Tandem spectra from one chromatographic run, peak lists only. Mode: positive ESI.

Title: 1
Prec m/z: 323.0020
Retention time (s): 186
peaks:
[73.078, 16]
[98.979, 63]
[105.003, 8]
[145.832, 8]
[154.933, 8]
[179.919, 8]
[180.785, 8]
[210.120, 7]
[210.891, 7]
[213.095, 7]
[214.031, 7]
[214.249, 7]
[237.938, 8]
[240.998, 100]
[255.114, 8]
[258.998, 8]
[279.864, 8]
[287.190, 8]
[294.865, 8]
[302.782, 8]
[305.154, 8]
[308.931, 8]

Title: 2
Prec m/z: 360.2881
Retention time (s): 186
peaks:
[60.082, 13]
[65.987, 6]
[70.065, 6]
[85.030, 100]
[86.097, 6]
[88.021, 6]
[98.107, 6]
[99.037, 6]
[103.042, 6]
[104.991, 6]
[107.088, 6]
[114.013, 6]
[115.066, 6]
[121.104, 6]
[123.861, 6]
[145.064, 6]
[151.120, 6]
[157.145, 6]
[163.075, 6]
[187.105, 6]
[199.182, 6]
[214.974, 13]

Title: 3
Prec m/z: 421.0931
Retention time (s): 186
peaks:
[85.898, 33]
[104.994, 67]
[124.120, 33]
[126.963, 33]
[136.071, 33]
[157.049, 33]
[180.980, 33]
[183.126, 33]
[186.034, 67]
[230.023, 33]
[256.980, 67]
[262.985, 33]
[273.931, 29]
[283.154, 33]
[283.975, 33]
[297.940, 33]
[324.991, 33]
[338.979, 100]
[360.288, 33]
[361.078, 33]
[376.269, 100]
[421.090, 33]

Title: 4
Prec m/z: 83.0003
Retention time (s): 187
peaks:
[42.035, 100]
[42.949, 4]
[43.965, 5]
[45.036, 4]
[50.901, 4]
[55.010, 4]
[58.030, 4]
[60.090, 4]
[61.048, 5]
[65.049, 4]
[66.977, 4]
[67.080, 4]
[73.008, 4]
[74.013, 4]

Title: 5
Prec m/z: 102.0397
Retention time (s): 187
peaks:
[41.040, 100]
[42.035, 62]
[43.055, 62]
[44.053, 16]
[44.910, 13]
[46.027, 13]
[47.986, 13]
[48.979, 13]
[50.034, 13]
[52.004, 16]
[53.016, 13]
[54.001, 13]
[55.003, 13]
[55.960, 16]
[56.986, 13]
[58.066, 16]
[60.045, 31]
[60.952, 16]
[71.956, 16]
[85.033, 31]
[87.014, 16]
[102.039, 16]

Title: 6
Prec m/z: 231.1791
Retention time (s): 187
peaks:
[43.004, 3]
[44.039, 3]
[55.058, 8]
[60.062, 3]
[64.934, 3]
[72.083, 100]
[86.100, 8]
[96.081, 6]
[111.041, 3]
[124.101, 3]
[147.929, 2]
[148.196, 2]
[148.898, 3]
[150.889, 2]
[152.936, 2]
[153.946, 3]
[154.199, 2]
[171.069, 3]
[172.070, 3]
[203.089, 3]
[213.064, 3]
[227.059, 3]

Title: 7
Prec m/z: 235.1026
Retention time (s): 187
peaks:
[43.024, 33]
[45.033, 33]
[46.066, 29]
[48.913, 33]
[57.069, 33]
[59.053, 33]
[72.080, 67]
[82.031, 67]
[83.051, 33]
[98.980, 67]
[101.067, 33]
[130.061, 33]
[136.070, 67]
[148.115, 33]
[156.079, 100]
[157.046, 33]
[158.071, 33]
[163.914, 33]
[171.875, 33]
[175.044, 33]
[192.067, 33]
[218.153, 33]

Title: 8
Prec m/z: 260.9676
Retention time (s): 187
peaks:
[46.068, 25]
[53.016, 25]
[91.025, 25]
[98.976, 100]
[99.981, 25]
[102.971, 50]
[111.860, 25]
[141.041, 25]
[155.069, 25]
[158.032, 25]
[159.857, 21]
[160.092, 21]
[161.141, 21]
[162.003, 21]
[167.820, 21]
[170.801, 21]
[171.087, 25]
[172.048, 21]
[173.065, 21]
[174.139, 21]
[176.150, 21]
[181.067, 25]

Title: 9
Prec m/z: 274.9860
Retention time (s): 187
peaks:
[80.949, 67]
[88.117, 33]
[98.981, 100]
[102.976, 33]
[106.047, 33]
[119.123, 33]
[155.095, 33]
[157.023, 33]
[158.945, 33]
[168.874, 33]
[171.893, 29]
[173.187, 29]
[174.082, 67]
[174.902, 33]
[180.230, 29]
[184.176, 29]
[184.982, 33]
[186.910, 29]
[189.797, 29]
[192.913, 33]
[194.029, 33]
[242.060, 67]

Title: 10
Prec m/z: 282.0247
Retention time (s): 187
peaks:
[79.081, 9]
[86.099, 19]
[91.047, 9]
[96.045, 9]
[98.976, 100]
[100.981, 9]
[108.980, 9]
[110.071, 19]
[134.105, 9]
[136.067, 19]
[137.072, 9]
[149.102, 9]
[151.873, 9]
[153.074, 9]
[160.049, 9]
[163.070, 9]
[170.085, 9]
[199.988, 9]
[204.115, 9]
[223.993, 19]
[240.998, 38]
[259.012, 19]

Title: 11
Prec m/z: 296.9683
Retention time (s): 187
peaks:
[49.034, 17]
[76.989, 17]
[80.997, 17]
[90.067, 17]
[98.974, 50]
[102.009, 17]
[116.019, 17]
[121.104, 34]
[123.085, 17]
[135.062, 17]
[138.080, 17]
[149.023, 17]
[154.929, 17]
[172.942, 17]
[178.131, 17]
[189.097, 17]
[194.935, 17]
[196.953, 67]
[207.037, 17]
[214.960, 100]
[232.974, 34]
[265.029, 34]

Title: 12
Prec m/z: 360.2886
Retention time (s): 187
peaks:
[41.047, 5]
[53.969, 5]
[58.066, 9]
[60.080, 9]
[85.031, 100]
[86.099, 5]
[98.970, 5]
[132.099, 5]
[136.062, 5]
[144.101, 5]
[145.056, 9]
[163.156, 5]
[174.988, 5]
[179.226, 5]
[193.052, 5]
[214.970, 9]
[249.167, 5]
[256.978, 9]
[258.960, 5]
[267.189, 5]
[329.396, 9]
[360.291, 29]

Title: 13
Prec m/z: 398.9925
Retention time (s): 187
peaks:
[54.026, 25]
[59.060, 25]
[85.033, 25]
[111.049, 50]
[149.030, 25]
[168.064, 25]
[180.980, 25]
[195.929, 25]
[197.838, 25]
[203.167, 25]
[212.773, 25]
[214.962, 25]
[240.111, 25]
[251.083, 25]
[256.983, 100]
[258.983, 25]
[268.755, 25]
[271.036, 50]
[274.989, 50]
[280.987, 25]
[338.989, 50]
[360.277, 50]

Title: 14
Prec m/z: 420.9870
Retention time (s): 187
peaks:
[47.987, 25]
[104.996, 50]
[136.070, 25]
[174.876, 25]
[180.982, 50]
[209.886, 25]
[211.230, 25]
[220.799, 25]
[227.895, 25]
[256.980, 100]
[262.997, 25]
[277.135, 25]
[280.078, 25]
[283.970, 25]
[289.836, 25]
[291.112, 25]
[315.789, 25]
[336.879, 25]
[338.987, 75]
[368.999, 25]
[376.275, 50]
[404.069, 25]

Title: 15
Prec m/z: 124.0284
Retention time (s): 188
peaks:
[40.996, 1]
[41.910, 2]
[42.036, 100]
[51.014, 1]
[52.027, 1]
[53.041, 1]
[54.987, 2]
[68.044, 1]
[69.051, 1]
[71.954, 1]
[78.038, 2]
[79.043, 2]
[80.050, 2]
[81.055, 2]
[82.999, 11]
[88.109, 1]
[96.038, 1]
[97.043, 2]
[98.076, 2]
[101.015, 1]
[111.008, 4]
[115.925, 1]

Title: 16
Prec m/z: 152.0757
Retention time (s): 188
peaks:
[41.030, 3]
[42.034, 3]
[58.067, 3]
[59.052, 3]
[65.045, 15]
[67.060, 6]
[77.042, 9]
[79.053, 6]
[81.071, 6]
[83.004, 6]
[91.055, 6]
[92.052, 100]
[93.059, 12]
[99.875, 3]
[100.102, 3]
[105.035, 3]
[106.068, 9]
[107.075, 12]
[108.084, 63]
[109.064, 3]
[124.084, 9]
[152.074, 89]

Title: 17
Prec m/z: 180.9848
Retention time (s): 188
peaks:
[54.986, 6]
[71.954, 4]
[98.979, 100]

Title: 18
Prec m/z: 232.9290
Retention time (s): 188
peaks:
[54.987, 6]
[60.049, 2]
[71.953, 5]
[72.082, 3]
[74.063, 2]
[78.963, 2]
[97.993, 2]
[98.977, 100]
[116.993, 3]
[129.899, 2]
[151.821, 2]
[154.026, 1]
[157.027, 1]
[157.203, 1]
[157.990, 1]
[159.893, 1]
[160.855, 1]
[161.025, 2]
[176.142, 2]
[195.031, 2]
[198.081, 2]
[228.897, 2]

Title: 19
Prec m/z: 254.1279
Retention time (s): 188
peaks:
[54.985, 2]
[94.865, 2]
[95.080, 2]
[98.979, 68]
[100.958, 2]
[102.867, 2]
[127.101, 2]
[134.007, 2]
[140.064, 2]
[157.074, 2]
[158.977, 2]
[163.073, 2]
[171.893, 2]
[188.849, 2]
[196.090, 2]
[198.140, 2]
[209.898, 2]
[210.132, 2]
[212.085, 5]
[213.099, 5]
[218.097, 2]
[254.130, 100]

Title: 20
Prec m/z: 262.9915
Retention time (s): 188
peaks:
[54.983, 33]
[56.965, 33]
[67.015, 33]
[94.069, 33]
[96.059, 33]
[98.977, 100]
[101.016, 33]
[104.077, 67]
[104.997, 100]
[115.022, 100]
[128.944, 33]
[143.046, 33]
[147.091, 33]
[149.094, 100]
[154.947, 33]
[158.078, 33]
[161.098, 33]
[199.101, 67]
[203.115, 67]
[222.077, 67]
[232.089, 100]
[233.107, 67]

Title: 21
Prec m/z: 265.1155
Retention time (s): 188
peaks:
[56.049, 1]
[70.030, 2]
[82.031, 12]
[84.047, 3]
[112.042, 4]
[119.036, 1]
[136.067, 100]
[148.068, 4]
[176.064, 1]
[177.067, 1]
[178.078, 8]
[217.093, 2]
[223.980, 2]
[230.079, 2]

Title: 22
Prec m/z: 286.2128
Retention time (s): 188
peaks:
[44.056, 2]
[55.021, 2]
[60.079, 2]
[82.032, 9]
[84.047, 2]
[85.030, 52]
[92.029, 2]
[97.113, 2]
[112.048, 2]
[119.037, 2]
[125.102, 5]
[133.054, 2]
[136.067, 100]
[137.068, 5]
[138.031, 2]
[148.064, 9]
[177.073, 16]
[178.076, 12]
[188.093, 5]
[227.132, 5]
[229.093, 5]
[247.104, 5]

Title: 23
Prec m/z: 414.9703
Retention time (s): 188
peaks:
[42.070, 14]
[62.968, 14]
[70.051, 14]
[85.038, 14]
[87.950, 14]
[114.066, 14]
[136.065, 43]
[137.068, 14]
[186.124, 14]
[199.147, 14]
[211.988, 14]
[214.957, 14]
[222.018, 14]
[227.108, 14]
[233.092, 14]
[256.969, 100]
[262.084, 14]
[268.117, 29]
[269.101, 14]
[274.986, 29]
[283.071, 14]
[310.000, 14]

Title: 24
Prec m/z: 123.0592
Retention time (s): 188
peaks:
[40.023, 3]
[41.031, 3]
[42.035, 26]
[44.015, 3]
[47.010, 3]
[51.024, 3]
[52.021, 3]
[53.040, 9]
[55.054, 3]
[56.985, 3]
[59.083, 3]
[59.951, 3]
[78.036, 45]
[80.053, 100]
[82.053, 3]
[95.063, 6]
[96.045, 3]
[104.872, 3]
[106.031, 6]
[115.969, 3]
[119.116, 3]
[123.062, 15]

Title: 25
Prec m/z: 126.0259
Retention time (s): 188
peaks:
[41.006, 67]
[42.034, 29]
[44.044, 29]
[48.026, 29]
[51.060, 29]
[52.023, 29]
[54.033, 33]
[55.020, 29]
[56.974, 33]
[62.056, 29]
[65.062, 33]
[67.043, 29]
[71.078, 29]
[71.934, 29]
[72.995, 29]
[80.055, 67]
[81.047, 100]
[82.068, 33]
[84.999, 67]
[96.052, 33]
[109.041, 33]
[113.001, 100]

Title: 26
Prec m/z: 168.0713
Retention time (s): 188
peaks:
[44.054, 6]
[45.035, 3]
[53.039, 12]
[54.042, 6]
[54.988, 6]
[65.039, 12]
[67.057, 34]
[71.955, 6]
[77.043, 6]
[79.063, 6]
[84.996, 6]
[93.062, 6]
[94.066, 58]
[95.069, 12]
[98.979, 15]
[106.073, 9]
[113.980, 6]
[122.062, 36]
[123.062, 9]
[125.108, 6]
[148.049, 6]
[150.061, 100]

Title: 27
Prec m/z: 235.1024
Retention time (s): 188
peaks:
[41.051, 25]
[67.054, 75]
[71.041, 25]
[74.930, 25]
[82.031, 50]
[94.064, 25]
[95.050, 50]
[98.980, 100]
[111.045, 50]
[112.050, 50]
[119.097, 25]
[122.062, 50]
[143.131, 25]
[148.040, 25]
[150.061, 75]
[156.077, 50]
[162.118, 25]
[190.136, 25]
[191.083, 25]
[192.156, 50]
[197.899, 25]
[218.126, 25]

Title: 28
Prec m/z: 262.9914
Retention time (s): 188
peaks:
[61.019, 20]
[81.997, 20]
[83.077, 20]
[98.972, 40]
[104.994, 100]
[106.034, 20]
[115.028, 20]
[132.049, 20]
[147.077, 20]
[148.073, 20]
[149.083, 40]
[156.079, 20]
[156.926, 20]
[162.915, 20]
[174.798, 20]
[193.097, 20]
[199.111, 20]
[216.078, 20]
[219.092, 40]
[231.077, 40]
[232.087, 60]
[233.096, 60]

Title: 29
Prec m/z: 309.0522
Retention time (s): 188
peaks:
[42.034, 8]
[57.961, 8]
[59.061, 100]
[89.064, 8]
[98.981, 8]
[120.912, 8]
[122.076, 8]
[123.084, 8]
[124.085, 8]
[126.023, 8]
[136.065, 32]
[139.998, 8]
[142.009, 16]
[147.079, 8]
[157.977, 8]
[170.074, 8]
[183.005, 16]
[196.947, 8]
[201.109, 8]
[203.023, 8]
[207.983, 8]
[227.015, 24]

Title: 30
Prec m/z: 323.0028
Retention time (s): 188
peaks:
[59.064, 4]
[73.043, 4]
[98.979, 70]
[104.997, 4]
[107.846, 4]
[113.035, 4]
[144.079, 8]
[145.156, 4]
[147.144, 4]
[168.133, 8]
[183.003, 8]
[186.015, 4]
[189.079, 4]
[192.882, 4]
[218.092, 4]
[219.050, 4]
[240.096, 4]
[240.996, 100]
[250.974, 4]
[259.007, 20]
[281.265, 4]
[305.183, 4]

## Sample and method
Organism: Homo sapiens
Acquired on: ABI Sciex 6600 TripleTOF
Study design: Untargeted metabolomics of MCF-7 breast cancer cells comparing control cells with YEATS4 knockdown cells. The study tests how this histone crotonylation reader affects fatty acid metabolism. Pooled QC samples were also run.
Sample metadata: genotype: YEATS4 knockdown; material: breast cancer cells; strain: MCF-7; chromatography: Reversed phase; ACQUITY UPLC BEH Amide (100 x 2.1mm,1.7um)
Project: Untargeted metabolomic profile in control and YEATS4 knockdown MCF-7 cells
